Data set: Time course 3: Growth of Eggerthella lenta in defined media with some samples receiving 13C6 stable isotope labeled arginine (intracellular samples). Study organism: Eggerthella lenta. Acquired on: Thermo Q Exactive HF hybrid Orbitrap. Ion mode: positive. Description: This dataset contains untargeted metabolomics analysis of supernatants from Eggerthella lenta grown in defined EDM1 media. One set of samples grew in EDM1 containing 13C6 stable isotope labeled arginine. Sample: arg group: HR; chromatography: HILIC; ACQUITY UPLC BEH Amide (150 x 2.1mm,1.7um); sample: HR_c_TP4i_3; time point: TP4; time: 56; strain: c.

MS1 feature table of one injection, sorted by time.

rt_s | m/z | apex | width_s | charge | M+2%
604 | 196.1657 | 3.9e5 | 3 | 1 | -
604 | 214.1461 | 3.7e5 | 25 | - | -
604 | 348.8582 | 4.8e4 | 13 | - | -
605 | 198.1770 | 2.4e5 | 16 | - | -
605 | 196.1616 | 2.2e5 | 20 | - | -
605 | 70.0653 | 2.2e5 | 5 | - | -
605 | 198.1814 | 1.3e5 | 10 | - | -
605 | 213.2074 | 1.1e5 | 5 | - | -
605 | 214.9775 | 9.5e4 | 5 | - | -
605 | 158.0207 | 5.8e4 | 4 | - | -
605 | 106.0499 | 4.2e4 | 5 | - | -
605 | 192.1018 | 4.2e4 | 3 | - | -
605 | 214.9714 | 1.8e5 | 10 | - | -
605 | 114.0664 | 1.7e5 | 50 | - | -
605 | 313.0164 | 1.1e5 | 8 | - | -
605 | 119.0857 | 8.1e4 | 6 | - | -
605 | 233.1224 | 5.5e4 | 10 | - | -
606 | 88.0758 | 2.4e5 | 6 | - | -
606 | 215.1032 | 1.4e5 | 5 | - | -
607 | 214.0401 | 8.0e4 | 10 | - | -
607 | 215.0757 | 5.4e4 | 4 | - | -
607 | 198.1960 | 6.5e4 | 19 | - | -
607 | 214.0465 | 5.9e4 | 14 | - | -
608 | 60.0447 | 5.3e5 | 12 | 1 | -
608 | 114.0915 | 4.1e5 | 86 | - | -
608 | 61.0399 | 1.9e5 | 15 | - | -
608 | 110.0088 | 1.4e5 | 10 | - | -
608 | 291.9069 | 1.2e5 | 27 | - | -
608 | 78.0423 | 5.3e4 | 8 | - | -
609 | 214.1191 | 8.7e4 | 7 | - | -
609 | 140.9619 | 8.6e4 | 31 | - | -
609 | 196.1520 | 6.9e4 | 27 | - | -
609 | 214.0705 | 4.3e5 | 3 | - | -
609 | 214.1123 | 2.4e5 | 3 | - | -
609 | 196.1795 | 1.8e5 | 14 | - | -
609 | 215.1054 | 1.3e5 | 4 | - | -
609 | 231.1303 | 7.3e4 | 18 | - | -
609 | 370.8402 | 4.8e4 | 18 | - | -
609 | 195.1230 | 4.8e4 | 14 | - | -
609 | 213.8679 | 3.7e4 | 4 | - | -
610 | 95.0493 | 4.5e5 | 59 | - | -
610 | 151.0355 | 1.8e5 | 27 | - | -
610 | 214.2045 | 6.9e4 | 16 | - | -
610 | 185.9834 | 5.0e4 | 45 | - | -
610 | 261.9178 | 4.4e4 | 9 | - | -
610 | 313.8892 | 4.3e4 | 16 | - | -
610 | 272.8628 | 4.2e4 | 22 | - | -
610 | 86.0602 | 2.1e5 | 5 | - | -
610 | 128.0194 | 7.7e4 | 31 | - | -
610 | 462.1475 | 4.0e4 | 25 | - | -
612 | 650.3983 | 4.3e4 | 4 | - | -
612 | 197.1684 | 8.1e4 | 8 | - | -
612 | 192.1017 | 3.8e4 | 32 | - | -
613 | 72.0811 | 3.5e5 | 4 | - | -
613 | 74.0978 | 4.7e4 | 19 | - | -
614 | 214.0672 | 2.7e5 | 11 | - | -
614 | 88.0758 | 2.3e5 | 12 | - | -
614 | 214.1191 | 1.3e5 | 4 | - | -
614 | 214.1310 | 7.7e4 | 16 | - | -
614 | 61.0399 | 1.9e5 | 7 | - | -
615 | 214.1228 | 1.2e5 | 9 | - | -
615 | 214.0498 | 7.7e4 | 12 | - | -
615 | 78.0423 | 5.4e4 | 5 | - | -
616 | 70.0653 | 2.1e5 | 17 | - | -
616 | 118.0883 | 4.5e4 | 8 | - | -
616 | 236.9570 | 4.4e4 | 23 | - | -
616 | 118.0688 | 4.0e4 | 4 | - | -
616 | 227.2197 | 4.0e4 | 11 | - | -
617 | 198.1770 | 2.2e5 | 5 | - | -
617 | 122.0966 | 1.3e5 | 44 | - | -
617 | 494.8128 | 1.0e5 | 8 | - | -
617 | 215.0775 | 4.8e4 | 10 | - | -
618 | 196.1593 | 2.1e5 | 95 | - | -
618 | 144.0657 | 1.6e5 | 52 | - | -
618 | 110.0088 | 1.4e5 | 20 | - | -
618 | 196.1187 | 6.4e4 | 33 | - | -
618 | 196.1869 | 5.8e4 | 20 | - | -
618 | 159.0264 | 5.0e4 | 5 | - | -
618 | 129.0659 | 4.0e4 | 37 | - | -
618 | 562.8461 | 3.8e4 | 14 | - | -
618 | 214.1445 | 2.9e5 | 6 | - | -
618 | 74.0602 | 1.8e5 | 23 | - | -
618 | 214.1261 | 8.1e4 | 8 | - | -
618 | 119.0856 | 7.0e4 | 12 | - | -
618 | 261.9177 | 4.3e4 | 7 | - | -
619 | 60.0446 | 4.7e5 | 8 | - | -
619 | 86.0602 | 2.0e5 | 6 | - | -
619 | 84.9598 | 1.9e5 | 11 | - | -
619 | 142.9482 | 1.4e5 | 25 | - | -
619 | 214.0604 | 1.1e5 | 5 | - | -
619 | 196.2219 | 6.2e4 | 9 | - | -
619 | 214.2073 | 5.1e4 | 8 | - | -
619 | 287.8890 | 3.8e4 | 14 | - | -
620 | 105.0449 | 2.2e5 | 23 | - | -
620 | 198.1769 | 2.4e5 | 6 | - | -
620 | 215.0808 | 1.0e5 | 6 | - | -
620 | 200.0745 | 5.4e4 | 39 | - | -
620 | 195.1236 | 4.7e4 | 11 | - | -
621 | 158.0241 | 1.7e5 | 10 | - | -
621 | 216.0810 | 1.4e5 | 4 | - | -
621 | 106.0498 | 4.2e4 | 4 | - | -
621 | 216.0734 | 5.2e4 | 7 | - | -
622 | 84.9598 | 3.8e5 | 3 | - | -
622 | 143.1181 | 3.7e4 | 31 | - | -
623 | 90.0551 | 5.4e5 | 6 | - | -
623 | 113.9639 | 1.8e5 | 23 | - | -
623 | 196.1804 | 1.6e5 | 29 | - | -
623 | 198.1956 | 6.8e4 | 13 | - | -
623 | 132.1045 | 6.6e4 | 19 | - | -
623 | 196.1514 | 5.9e4 | 7 | - | -
623 | 78.0422 | 5.7e4 | 6 | - | -
623 | 218.1534 | 5.4e4 | 16 | - | -
623 | 215.1510 | 4.3e4 | 31 | - | -
623 | 61.0399 | 2.0e5 | 10 | - | -
623 | 214.1380 | 7.0e4 | 12 | - | -
623 | 132.1076 | 4.9e4 | 10 | - | -
623 | 275.9351 | 4.6e4 | 7 | - | -
625 | 214.1438 | 2.0e5 | 3 | - | -
625 | 215.1028 | 1.1e5 | 8 | - | -
625 | 215.0348 | 4.9e4 | 34 | - | -
625 | 218.0844 | 3.9e4 | 23 | - | -
626 | 200.0745 | 5.1e4 | 9 | - | -
627 | 220.1703 | 4.7e4 | 13 | - | -
627 | 197.1681 | 9.0e4 | 22 | - | -
628 | 60.0446 | 5.2e5 | 9 | - | -
628 | 214.0704 | 4.6e5 | 10 | - | -
628 | 214.1123 | 2.7e5 | 8 | - | -
628 | 86.0601 | 2.5e5 | 10 | - | -
628 | 70.0653 | 2.4e5 | 4 | - | -
628 | 214.1262 | 1.0e5 | 9 | - | -
628 | 214.0446 | 8.1e4 | 25 | - | -
628 | 196.2202 | 6.7e4 | 21 | - | -
628 | 323.8885 | 4.6e4 | 32 | - | -
628 | 69.0700 | 3.7e4 | 5 | - | -
629 | 214.0353 | 2.9e5 | 9 | - | -
629 | 198.1814 | 1.5e5 | 8 | - | -
630 | 198.1769 | 2.1e5 | 10 | - | -
630 | 214.0597 | 1.1e5 | 10 | - | -
630 | 214.1226 | 8.0e4 | 10 | - | -
630 | 540.8334 | 3.7e4 | 8 | - | -
631 | 214.9718 | 1.7e5 | 6 | - | -
632 | 61.0399 | 1.9e5 | 6 | - | -
632 | 213.9746 | 5.7e4 | 18 | - | -
632 | 195.1230 | 4.7e4 | 16 | - | -
632 | 167.0130 | 5.0e5 | 33 | - | -
632 | 198.1960 | 6.2e4 | 12 | - | -
632 | 98.5121 | 4.5e4 | 8 | - | -
632 | 215.0367 | 4.3e4 | 5 | - | -
632 | 343.2124 | 4.3e4 | 44 | - | -
632 | 213.9677 | 4.2e4 | 3 | - | -
632 | 215.0760 | 4.0e4 | 5 | - | -
634 | 143.9970 | 2.6e5 | 14 | - | -
634 | 215.0807 | 9.6e4 | 5 | - | -
634 | 214.0487 | 6.7e4 | 12 | - | -
634 | 136.9314 | 5.5e4 | 14 | - | -
634 | 106.0497 | 4.7e4 | 9 | - | -
634 | 154.0446 | 4.6e4 | 22 | - | -
634 | 129.9792 | 4.0e4 | 19 | - | -
635 | 231.1303 | 7.0e4 | 9 | - | -
635 | 152.9474 | 4.0e4 | 34 | - | -
635 | 177.9580 | 1.0e5 | 21 | - | -
635 | 214.1362 | 4.7e4 | 8 | - | -
635 | 562.8463 | 4.5e4 | 11 | - | -
635 | 200.0742 | 4.3e4 | 11 | - | -
636 | 213.2072 | 1.2e5 | 12 | - | -
636 | 196.1540 | 8.4e4 | 14 | - | -
636 | 214.2027 | 6.6e4 | 12 | - | -
636 | 118.0884 | 4.0e4 | 9 | - | -
636 | 95.0493 | 4.6e5 | 8 | - | -
636 | 132.1045 | 6.4e4 | 8 | - | -
637 | 214.1192 | 1.1e5 | 11 | - | -
637 | 158.0213 | 5.1e4 | 6 | - | -
637 | 213.8675 | 3.6e4 | 5 | - | -
638 | 196.1808 | 1.6e5 | 5 | - | -
638 | 216.0810 | 1.6e5 | 18 | - | -
639 | 271.9172 | 7.4e4 | 38 | - | -
639 | 106.0499 | 5.0e4 | 6 | - | -
639 | 90.0914 | 4.3e4 | 35 | - | -
640 | 60.0446 | 5.0e5 | 16 | - | -
640 | 143.9970 | 2.4e5 | 20 | - | -
640 | 61.0399 | 2.2e5 | 15 | - | -
640 | 88.9527 | 4.1e4 | 14 | - | -
640 | 140.9973 | 4.0e4 | 8 | - | -
641 | 70.0653 | 2.3e5 | 12 | - | -
641 | 198.1815 | 1.8e5 | 9 | - | -
641 | 121.9663 | 1.2e5 | 13 | - | -
641 | 214.1226 | 1.2e5 | 5 | - | -
641 | 298.8780 | 5.2e4 | 41 | - | -
642 | 196.1616 | 2.3e5 | 26 | - | -
643 | 650.3974 | 4.1e4 | 29 | - | -
643 | 192.1019 | 3.9e4 | 10 | - | -
644 | 196.1657 | 3.4e5 | 9 | 1 | -
644 | 86.0601 | 3.1e5 | 17 | - | -
644 | 198.1770 | 2.5e5 | 12 | - | -
644 | 74.0602 | 2.3e5 | 24 | - | -
644 | 78.0423 | 5.6e4 | 8 | - | -
644 | 462.1475 | 4.3e4 | 16 | - | -
644 | 214.0321 | 3.8e5 | 14 | - | -
644 | 70.0653 | 2.5e5 | 6 | - | -
644 | 88.0758 | 2.4e5 | 26 | - | -
644 | 158.0240 | 1.5e5 | 5 | - | -
644 | 139.9634 | 1.1e5 | 38 | - | -
644 | 200.0745 | 6.3e4 | 18 | - | -
644 | 215.0775 | 5.4e4 | 15 | - | -
644 | 230.8903 | 4.8e4 | 31 | - | -
644 | 178.0353 | 3.9e4 | 14 | - | -
644 | 119.1002 | 3.8e4 | 8 | - | -
645 | 119.0857 | 7.5e4 | 22 | - | -
645 | 196.1529 | 6.0e4 | 6 | - | -
645 | 161.0264 | 3.7e4 | 29 | - | -
646 | 628.3844 | 6.3e4 | 6 | - | -
646 | 90.0551 | 5.5e5 | 4 | - | -
646 | 74.0601 | 2.3e5 | 5 | - | -
646 | 106.0499 | 4.8e4 | 10 | - | -
646 | 182.1905 | 4.6e4 | 36 | - | -
647 | 231.1109 | 1.7e5 | 9 | - | -
647 | 213.9753 | 5.8e4 | 5 | - | -
648 | 196.1856 | 6.7e4 | 18 | - | -
648 | 231.1304 | 6.5e4 | 6 | - | -
648 | 195.1227 | 5.8e4 | 15 | - | -
649 | 214.1188 | 8.5e4 | 6 | - | -
649 | 218.0844 | 3.9e4 | 18 | - | -
650 | 214.0420 | 5.7e4 | 12 | - | -
650 | 204.9186 | 5.4e4 | 38 | - | -
650 | 88.0758 | 2.2e5 | 5 | - | -
650 | 61.0399 | 2.2e5 | 4 | - | -
650 | 220.1705 | 3.9e4 | 4 | - | -
650 | 150.1278 | 3.7e4 | 37 | - | -
651 | 90.0551 | 5.3e5 | 4 | - | -
651 | 198.1770 | 2.3e5 | 13 | - | -
651 | 213.8666 | 5.1e4 | 7 | - | -
652 | 215.0807 | 1.2e5 | 12 | - | -
652 | 77.0373 | 7.5e4 | 13 | - | -
652 | 287.8890 | 4.3e4 | 21 | - | -
652 | 214.0571 | 8.8e4 | 9 | - | -
652 | 214.0484 | 8.4e4 | 16 | - | -
653 | 214.1124 | 2.2e5 | 5 | - | -
653 | 214.1311 | 7.9e4 | 13 | - | -
653 | 196.1195 | 6.2e4 | 20 | - | -
654 | 61.0399 | 2.4e5 | 4 | - | -
654 | 119.0857 | 7.0e4 | 12 | - | -
654 | 132.1045 | 6.5e4 | 9 | - | -
654 | 78.0422 | 6.4e4 | 7 | - | -
654 | 73.0649 | 3.8e4 | 10 | - | -
654 | 60.0446 | 5.1e5 | 7 | - | -
654 | 215.1047 | 1.2e5 | 12 | - | -
655 | 214.1088 | 3.9e5 | 2 | - | -
655 | 215.1038 | 1.4e5 | 9 | - | -
655 | 192.1013 | 3.7e4 | 7 | - | -
655 | 86.0602 | 3.0e5 | 10 | 1 | -
655 | 214.0295 | 2.9e5 | 7 | - | -
655 | 197.1681 | 8.5e4 | 10 | - | -
655 | 138.9955 | 6.9e4 | 62 | - | -
655 | 216.0761 | 6.5e4 | 5 | - | -
655 | 216.0735 | 6.4e4 | 10 | - | -
655 | 213.9760 | 6.1e4 | 10 | - | -
655 | 195.1229 | 5.3e4 | 11 | - | -
657 | 233.1220 | 6.6e4 | 19 | - | -
657 | 88.0758 | 2.4e5 | 8 | - | -
657 | 197.1682 | 9.2e4 | 11 | - | -
657 | 213.9675 | 5.4e4 | 24 | - | -
657 | 228.2317 | 4.1e4 | 12 | - | -
657 | 87.0442 | 4.1e4 | 28 | - | -
658 | 196.1797 | 1.5e5 | 10 | - | -
659 | 61.0399 | 2.5e5 | 6 | - | -
659 | 216.0810 | 1.5e5 | 7 | - | -
659 | 159.0267 | 6.8e4 | 46 | - | -
659 | 196.2185 | 5.4e4 | 7 | - | -
660 | 214.1475 | 4.1e5 | 48 | 1 | -
660 | 214.3121 | 6.7e4 | 3 | - | -
660 | 291.9071 | 4.4e4 | 20 | - | -
661 | 196.1889 | 3.8e4 | 3 | - | -
662 | 214.2101 | 5.5e4 | 5 | - | -
663 | 84.0445 | 1.4e5 | 35 | - | -
663 | 213.2078 | 1.2e5 | 25 | - | -
663 | 214.1258 | 9.1e4 | 20 | - | -
663 | 78.0423 | 6.9e4 | 7 | - | -
663 | 119.0856 | 6.8e4 | 5 | - | -
663 | 287.8891 | 4.6e4 | 14 | - | -
663 | 195.1232 | 4.5e4 | 6 | - | -
663 | 84.9598 | 5.4e5 | 5 | - | -
663 | 215.1049 | 1.4e5 | 10 | - | -
663 | 196.1530 | 8.0e4 | 6 | - | -
663 | 198.1961 | 7.0e4 | 8 | - | -
663 | 158.0349 | 5.8e4 | 9 | - | -
663 | 106.0500 | 5.0e4 | 16 | - | -
663 | 218.1534 | 4.9e4 | 28 | - | -
663 | 118.0690 | 3.6e4 | 4 | - | -
664 | 214.0572 | 8.5e4 | 12 | - | -
664 | 540.8331 | 3.9e4 | 15 | - | -
664 | 288.1965 | 3.7e4 | 10 | - | -
665 | 196.1801 | 1.7e5 | 22 | - | -
665 | 214.1292 | 7.0e4 | 5 | - | -
665 | 90.0551 | 5.7e5 | 17 | - | -
665 | 60.0447 | 5.5e5 | 12 | 1 | -
665 | 61.0399 | 2.8e5 | 9 | - | -
665 | 105.0449 | 2.6e5 | 52 | - | -
665 | 74.0602 | 2.5e5 | 18 | - | -
665 | 215.0348 | 5.2e4 | 71 | - | -
665 | 223.0545 | 3.9e4 | 9 | - | -
666 | 100.0774 | 4.8e4 | 11 | - | -
667 | 231.1030 | 9.4e4 | 130 | - | -
667 | 233.1219 | 7.0e4 | 6 | - | -
667 | 214.0328 | 4.1e5 | 19 | - | -
667 | 158.0197 | 7.0e4 | 53 | - | -
667 | 210.1849 | 3.6e4 | 4 | - | -
668 | 86.0602 | 3.4e5 | 12 | 1 | -
668 | 198.1814 | 1.8e5 | 10 | - | -
668 | 216.0810 | 1.4e5 | 9 | - | -
668 | 197.1678 | 7.1e4 | 17 | - | -
669 | 158.0355 | 5.3e4 | 5 | - | -
670 | 214.0639 | 1.9e5 | 6 | - | -
670 | 215.1034 | 1.2e5 | 24 | - | -
670 | 220.1704 | 5.1e4 | 12 | - | -
670 | 170.1175 | 3.9e4 | 37 | - | -
670 | 169.0973 | 3.7e4 | 62 | - | -
671 | 84.9598 | 5.0e5 | 5 | - | -
671 | 196.1616 | 2.2e5 | 17 | - | -
671 | 78.0423 | 7.2e4 | 6 | - | -
671 | 650.3975 | 4.1e4 | 8 | - | -
671 | 199.9754 | 3.9e4 | 10 | - | -
671 | 60.0446 | 5.7e5 | 5 | - | -
671 | 214.0706 | 5.6e5 | 17 | - | -
672 | 114.0915 | 4.4e5 | 58 | - | -
672 | 74.0602 | 2.9e5 | 5 | - | -
672 | 198.1770 | 2.6e5 | 16 | - | -
672 | 214.9721 | 1.9e5 | 13 | - | -
672 | 213.2130 | 1.7e5 | 13 | - | -
672 | 196.1541 | 1.0e5 | 8 | - | -
672 | 214.0465 | 9.3e4 | 3 | - | -
672 | 119.0857 | 8.3e4 | 9 | - | -
672 | 196.1876 | 4.4e4 | 8 | - | -
672 | 144.0811 | 4.0e4 | 12 | - | -
673 | 70.0653 | 2.3e5 | 42 | - | -
673 | 198.1952 | 6.2e4 | 15 | - | -
673 | 159.0266 | 4.9e4 | 3 | - | -
673 | 72.0445 | 4.4e4 | 10 | - | -
673 | 562.8457 | 4.2e4 | 8 | - | -
673 | 106.0499 | 4.1e4 | 7 | - | -
673 | 140.9972 | 3.8e4 | 10 | - | -
673 | 214.0317 | 3.9e5 | 14 | - | -
673 | 214.0601 | 1.4e5 | 5 | - | -
673 | 160.1162 | 4.1e4 | 13 | - | -
674 | 61.0399 | 2.4e5 | 4 | - | -
674 | 214.1435 | 2.2e5 | 5 | - | -
674 | 214.1158 | 1.8e5 | 8 | - | -
674 | 60.0446 | 4.7e5 | 3 | - | -
674 | 214.1499 | 2.5e5 | 4 | - | -
674 | 214.0536 | 6.9e4 | 6 | - | -
674 | 195.1237 | 4.2e4 | 5 | - | -
674 | 228.2322 | 4.1e4 | 22 | - | -
675 | 214.0672 | 2.1e5 | 4 | - | -
675 | 233.1219 | 6.3e4 | 10 | - | -
675 | 200.0742 | 5.9e4 | 30 | - | -
675 | 218.0844 | 4.1e4 | 12 | - | -
676 | 215.1048 | 1.3e5 | 26 | - | -
676 | 119.0856 | 7.4e4 | 3 | - | -
676 | 178.0352 | 3.9e4 | 29 | - | -
676 | 606.8727 | 3.7e4 | 11 | - | -
677 | 231.1303 | 7.6e4 | 5 | - | -
677 | 159.0266 | 6.7e4 | 5 | - | -
678 | 118.0674 | 4.1e4 | 26 | - | -
678 | 158.0241 | 1.9e5 | 21 | - | -
678 | 196.1798 | 1.5e5 | 16 | - | -
678 | 214.0567 | 8.7e4 | 23 | - | -
679 | 84.9598 | 4.2e5 | 16 | - | -
679 | 86.0601 | 4.0e5 | 11 | - | -
679 | 88.0758 | 2.9e5 | 16 | - | -
679 | 61.0399 | 2.8e5 | 8 | - | -
679 | 113.9639 | 2.8e5 | 60 | - | -
679 | 105.0700 | 1.9e5 | 54 | - | -
679 | 214.1372 | 5.7e4 | 5 | - | -
679 | 195.1228 | 5.3e4 | 20 | - | -
679 | 146.1370 | 4.2e4 | 28 | - | -
680 | 119.0856 | 6.2e4 | 5 | - | -
680 | 156.1021 | 3.8e4 | 23 | - | -
680 | 214.1090 | 4.3e5 | 16 | - | -
680 | 214.0670 | 3.1e5 | 3 | - | -
680 | 196.1517 | 5.7e4 | 16 | - | -
680 | 196.1869 | 5.3e4 | 11 | - | -
681 | 233.1220 | 8.2e4 | 33 | - | -
681 | 213.8689 | 4.7e4 | 10 | - | -
682 | 60.0446 | 4.9e5 | 8 | - | -
682 | 74.0602 | 3.0e5 | 13 | - | -
682 | 214.1227 | 9.5e4 | 7 | - | -
682 | 216.0734 | 5.8e4 | 5 | - | -
683 | 103.9557 | 1.9e5 | 38 | - | -
683 | 371.3163 | 5.2e4 | 28 | - | -
684 | 196.1805 | 1.6e5 | 12 | - | -
684 | 132.1045 | 7.0e4 | 12 | - | -
684 | 214.1691 | 4.4e4 | 9 | - | -
684 | 231.1805 | 3.7e4 | 5 | - | -
684 | 125.9864 | 4.3e5 | 16 | 1 | -
684 | 86.0601 | 4.3e5 | 11 | - | -
684 | 105.0449 | 2.5e5 | 14 | 1 | -
684 | 88.0758 | 2.4e5 | 10 | - | -
684 | 197.1681 | 8.3e4 | 23 | - | -
684 | 159.0267 | 5.0e4 | 6 | - | -
685 | 78.0422 | 6.1e4 | 7 | - | -
685 | 215.1509 | 5.2e4 | 6 | - | -
